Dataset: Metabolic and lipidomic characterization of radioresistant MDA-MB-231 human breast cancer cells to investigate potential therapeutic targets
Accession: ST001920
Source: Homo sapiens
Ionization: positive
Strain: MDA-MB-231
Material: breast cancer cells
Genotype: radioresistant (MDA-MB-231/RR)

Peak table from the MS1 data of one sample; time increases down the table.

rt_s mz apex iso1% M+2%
22 820.8 3.1e4 58 -
22 815.3 2.6e4 - -
22 522.4 2.5e4 - -
22 791.3 2.4e4 - -
22 735.5 2.1e4 - -
22 797.4 2.3e4 - -
22 683.8 2.0e4 - -
22 986.4 1.9e4 - -
22 671.1 1.9e4 - -
22 747.4 1.8e4 - -
22 823.5 1.8e4 - -
22 608.7 3.1e4 - -
22 815.0 2.9e4 - -
22 626.9 2.9e4 - -
22 730.6 2.6e4 56 -
22 833.4 2.2e4 - -
22 1027.4 2.0e4 - -
22 823.9 1.9e4 - -
22 610.9 3.4e4 - -
22 816.3 2.7e4 - -
22 795.0 2.1e4 - -
22 629.1 2.0e4 - -
22 480.6 1.9e4 - -
22 894.3 1.9e4 - -
22 778.3 1.9e4 - -
23 563.6 3.4e4 - -
23 769.2 2.0e4 - -
23 1169.4 1.9e4 - -
23 944.0 1.9e4 - -
23 832.5 3.1e4 70 -
23 508.8 2.7e4 - -
23 985.3 2.7e4 - -
23 776.4 2.6e4 - -
23 612.2 2.2e4 - -
23 706.6 2.0e4 - -
23 1039.5 2.0e4 - -
23 763.5 1.8e4 - -
23 676.5 1.8e4 - -
23 585.2 3.4e4 - -
23 627.4 2.6e4 - -
23 748.3 2.2e4 72 -
23 768.5 3.3e4 - -
23 811.4 2.3e4 - -
23 768.2 2.2e4 - -
23 1015.1 2.1e4 - -
23 615.3 2.0e4 - -
23 722.4 1.8e4 - -
23 578.7 3.3e4 - -
23 624.9 2.4e4 - -
23 686.3 2.4e4 - -
23 684.8 2.4e4 - -
23 752.6 1.9e4 - -
23 607.5 1.9e4 - -
23 769.5 2.6e4 - -
23 766.4 3.1e4 - -
23 790.4 3.1e4 - -
23 592.6 2.8e4 - -
23 612.9 2.2e4 - -
23 798.2 2.1e4 - -
23 986.5 2.0e4 - -
23 816.0 2.8e4 - -
23 632.6 1.9e4 - -
24 633.1 2.1e4 - -
24 1034.9 1.9e4 - -
24 609.0 3.5e4 - -
24 703.5 2.9e4 - -
24 744.5 2.4e4 63 -
24 702.7 2.1e4 - -
24 623.1 2.0e4 - -
24 642.2 1.8e4 - -
24 773.1 3.0e4 - -
24 721.3 2.8e4 - -
24 772.4 2.4e4 - -
24 508.6 2.2e4 - -
24 641.0 2.5e4 - -
24 1036.2 2.4e4 - -
24 783.7 2.4e4 - -
24 747.3 2.2e4 - -
24 799.3 2.2e4 - -
24 756.6 2.0e4 - -
24 735.0 1.9e4 - -
24 598.6 1.9e4 - -
24 1170.2 1.9e4 - -
24 676.0 1.8e4 - -
24 532.1 3.2e4 - -
24 625.2 2.6e4 - -
24 796.4 2.4e4 - -
24 730.7 1.9e4 - -
24 1072.4 1.9e4 - -
24 592.0 1.8e4 - -
24 759.7 3.6e4 - -
24 985.5 2.8e4 - -
24 609.9 2.8e4 - -
24 564.1 2.5e4 - -
24 783.3 2.4e4 - -
24 768.4 3.6e4 - -
24 774.7 3.0e4 - -
24 608.4 2.5e4 - -
24 794.2 2.0e4 - -
24 704.8 2.0e4 - -
24 778.4 2.0e4 - -
25 763.5 2.7e4 51 -
25 564.1 2.3e4 - -
25 579.2 2.2e4 - -
25 780.6 2.2e4 - -
25 730.2 2.1e4 - -
25 1056.7 2.0e4 - -
25 509.1 2.0e4 - -
25 484.9 1.9e4 - -
25 895.0 3.3e4 - -
25 720.8 2.8e4 - -
25 704.6 2.5e4 60 -
25 770.4 2.4e4 - -
25 1070.7 2.0e4 - -
25 640.7 1.9e4 - -
25 823.6 1.8e4 - -
25 784.6 3.9e4 - -
25 733.5 3.2e4 - -
25 721.5 2.6e4 - -
25 773.0 2.1e4 - -
25 1073.5 2.0e4 - -
25 677.2 1.9e4 - -
25 817.0 3.4e4 - -
25 1034.6 2.8e4 - -
25 835.3 2.2e4 - -
25 1037.9 2.1e4 - -
25 920.5 1.9e4 - -
25 1033.2 1.8e4 - -
25 750.4 1.8e4 - -
25 774.5 2.7e4 - -
25 504.7 2.4e4 - -
25 613.2 2.2e4 - -
25 671.6 2.0e4 - -
25 1033.5 2.0e4 - -
25 1028.2 2.0e4 - -
25 778.3 1.9e4 - -
25 532.4 3.2e4 - -
25 1043.3 2.2e4 - -
25 686.0 2.2e4 - -
25 1041.4 2.1e4 - -
25 1155.8 1.8e4 89 -
25 822.6 2.3e4 - -
25 1045.0 2.1e4 - -
25 612.8 2.1e4 - -
25 805.2 2.7e4 - -
25 1034.2 2.2e4 - -
25 575.9 1.9e4 - -
26 798.5 2.6e4 - -
26 835.4 2.1e4 - -
26 792.3 2.1e4 - -
26 769.5 1.9e4 - -
26 812.7 1.9e4 - -
26 522.6 1.8e4 - -
26 594.4 3.1e4 - -
26 733.0 3.0e4 - -
26 815.5 2.9e4 - -
26 586.1 2.2e4 - -
26 798.3 2.2e4 - -
26 750.6 1.9e4 - -
26 1009.9 2.8e4 - -
26 684.0 2.2e4 - -
26 644.1 1.9e4 - -
26 1040.6 1.8e4 - -
26 773.6 1.8e4 - -
26 578.7 3.8e4 51 -
26 895.7 3.3e4 - -
26 824.8 2.2e4 - -
26 774.0 2.1e4 - -
26 615.1 2.0e4 - -
26 622.3 1.9e4 - -
26 577.8 1.9e4 - -
26 758.1 2.9e4 - -
26 747.5 2.5e4 - -
26 1071.7 2.0e4 69 -
26 1015.5 2.5e4 - -
26 612.0 2.4e4 - -
26 706.5 2.4e4 - -
26 817.7 2.4e4 - -
26 795.7 2.2e4 - -
26 508.7 2.4e4 - -
26 522.2 1.9e4 - -
26 804.9 3.1e4 - -
26 817.4 2.7e4 - -
26 820.9 2.5e4 - -
26 825.0 2.3e4 - -
26 626.3 2.2e4 - -
26 686.2 2.2e4 - -
26 830.5 2.1e4 - -
26 1040.2 2.0e4 - -
26 641.3 2.0e4 - -
26 730.6 1.9e4 - -
26 599.0 1.9e4 - -
26 563.4 3.0e4 - -
26 814.6 2.6e4 - -
26 795.7 2.2e4 - -
26 735.5 2.1e4 - -
26 562.5 2.0e4 - -
27 578.7 3.5e4 - -
27 790.6 2.6e4 - -
27 896.6 2.5e4 - -
27 769.3 2.3e4 - -
27 623.4 2.3e4 - -
27 754.5 1.8e4 - -
27 762.6 3.5e4 - -
27 720.6 3.4e4 - -
27 798.8 2.5e4 - -
27 910.7 2.0e4 - -
27 1013.9 3.7e4 58 -
27 611.0 3.3e4 - -
27 703.5 3.3e4 - -
27 721.4 2.8e4 - -
27 1035.5 2.5e4 - -
27 780.4 2.1e4 - -
27 590.6 2.1e4 - -
27 719.3 2.1e4 - -
27 593.7 2.1e4 - -
27 1043.6 1.9e4 - -
27 702.9 1.9e4 - -
27 614.4 1.8e4 - -
27 815.6 2.6e4 - -
27 822.5 2.3e4 - -
27 779.3 2.0e4 - -
27 767.4 1.9e4 - -
27 702.2 1.9e4 - -
27 600.2 1.8e4 - -
27 508.6 2.6e4 - -
27 748.5 2.5e4 49 -
27 1038.3 2.1e4 88 -
27 835.8 1.9e4 - -
27 791.8 1.9e4 - -
27 823.1 1.9e4 - -
27 800.1 3.7e4 - -
27 596.0 2.4e4 - -
27 585.6 2.1e4 - -
27 1015.2 1.8e4 - -
27 815.0 3.3e4 66 -
27 615.1 2.0e4 - -
27 508.8 2.4e4 - -
28 768.7 2.6e4 - -
28 796.2 2.5e4 - -
28 763.0 2.5e4 - -
28 766.3 2.4e4 49 -
28 810.6 2.4e4 - -
28 811.7 2.2e4 - -
28 730.5 2.0e4 - -
28 586.3 1.9e4 - -
28 808.7 3.2e4 64 -
28 608.4 2.5e4 - -
28 685.9 2.2e4 - -
28 607.2 2.2e4 - -
28 766.3 2.2e4 55 -
28 609.5 1.8e4 - -
28 686.8 1.8e4 - -
28 734.6 3.4e4 - -
28 784.2 2.3e4 - -
28 825.0 1.8e4 83 -
28 794.5 1.8e4 - -
28 816.8 3.5e4 - -
28 782.8 3.1e4 - -
28 814.5 2.7e4 - -
28 612.1 2.6e4 - -
28 795.4 2.1e4 - -
28 746.6 3.5e4 - -
28 734.6 3.5e4 - -
28 692.6 2.0e4 - -
28 1034.5 2.1e4 - -
28 777.2 1.9e4 - -
28 808.5 3.0e4 48 -
28 806.6 2.2e4 - -
28 1036.2 2.2e4 - -
28 734.0 2.2e4 - -
28 630.9 2.0e4 - -
28 672.1 1.8e4 - -
28 785.4 2.8e4 - -
28 790.2 2.7e4 - -
28 813.3 2.2e4 - -
28 832.0 2.0e4 - -
28 1041.9 1.9e4 - -
29 504.6 2.9e4 - -
29 706.6 2.8e4 73 -
29 782.6 2.7e4 - -
29 721.6 2.5e4 - -
29 687.1 2.4e4 - -
29 816.3 2.3e4 - -
29 639.4 2.2e4 - -
29 684.1 2.6e4 - -
29 752.4 2.5e4 49 -
29 623.2 2.0e4 - -
29 756.5 1.9e4 - -
29 783.3 1.9e4 - -
29 794.4 2.0e4 - -
29 522.6 1.9e4 - -
29 643.0 1.9e4 - -
29 834.2 1.9e4 - -
29 703.6 3.0e4 - -
29 594.3 2.7e4 - -
29 774.9 2.6e4 - -
29 704.5 2.4e4 - -
29 685.2 2.3e4 - -
29 832.1 2.3e4 - -
29 613.1 2.0e4 - -
29 624.4 2.0e4 - -
29 806.3 1.9e4 80 -
29 797.3 3.7e4 - -
29 1035.5 3.1e4 - -
29 766.4 2.3e4 - -
29 796.8 2.2e4 - -
29 1014.6 2.2e4 - -
29 640.4 2.0e4 - -
29 813.9 1.9e4 - -
29 718.8 1.8e4 - -
29 1009.4 3.8e4 - -
29 578.0 2.7e4 - -
29 718.5 2.4e4 - -
29 752.2 2.0e4 - -
29 575.7 1.9e4 - -
29 817.8 2.6e4 - -
29 576.0 2.4e4 - -
29 1034.2 2.4e4 - -
29 772.6 2.3e4 - -
29 591.0 2.0e4 - -
29 1070.5 2.0e4 85 -
30 609.1 3.5e4 - -
30 610.7 3.3e4 - -
30 584.8 2.4e4 - -
30 1015.3 1.9e4 - -
30 985.8 1.8e4 - -
30 986.5 2.8e4 - -
30 576.9 2.7e4 - -
30 824.7 2.6e4 - -
30 799.6 2.3e4 - -
30 1053.8 2.3e4 - -
30 580.0 2.0e4 - -
30 808.7 2.7e4 - -
30 834.6 2.6e4 76 -
30 747.5 2.1e4 - -
30 791.5 1.9e4 - -
30 830.9 1.9e4 - -
30 744.5 2.6e4 - -
30 1034.7 2.2e4 - -
30 606.8 2.0e4 - -
30 614.1 1.9e4 - -
30 577.6 2.0e4 - -
30 644.4 1.9e4 - -
30 1036.6 3.0e4 - -
30 799.8 2.9e4 - -
30 758.0 2.7e4 - -
30 719.6 2.2e4 - -
30 484.9 2.0e4 - -
30 625.3 1.9e4 - -
30 777.0 1.9e4 - -
30 814.0 1.8e4 - -
30 721.4 3.2e4 - -
30 686.0 2.5e4 - -
30 822.8 2.3e4 - -
30 623.0 2.2e4 - -
30 565.2 2.1e4 - -
30 793.4 2.0e4 - -
30 943.8 2.0e4 - -
30 831.0 1.9e4 - -
30 769.4 1.8e4 - -
30 718.1 1.8e4 - -
30 608.0 2.3e4 - -
30 592.2 2.0e4 - -
31 785.0 3.6e4 - -
31 762.6 3.6e4 35 -
31 610.4 3.1e4 - -
31 833.2 2.8e4 - -
31 625.0 2.6e4 - -
31 798.5 2.3e4 - -
31 706.7 2.2e4 - -
31 790.9 2.1e4 - -
31 671.2 1.8e4 - -
31 790.7 2.9e4 - -
31 508.8 2.5e4 - -
31 811.6 2.3e4 79 -
31 593.5 2.3e4 - -
31 687.8 2.2e4 57 -
31 1041.5 2.1e4 - -
31 791.1 1.9e4 - -
31 730.5 1.8e4 - -
31 532.2 3.7e4 - -
31 895.5 3.7e4 - -
31 1044.2 3.3e4 - -
31 1037.0 2.6e4 - -
31 805.4 2.5e4 - -
31 816.4 2.5e4 - -
31 1014.7 2.3e4 - -
31 629.0 2.0e4 - -
31 676.3 1.8e4 - -
31 758.6 3.6e4 - -
31 594.2 3.3e4 - -
31 814.6 2.8e4 - -
31 707.5 2.4e4 - -
31 1008.8 2.3e4 - -
31 823.7 1.9e4 - -
31 606.8 1.8e4 - -
31 585.4 3.2e4 - -
31 1010.1 3.1e4 - -
31 640.3 2.9e4 - -
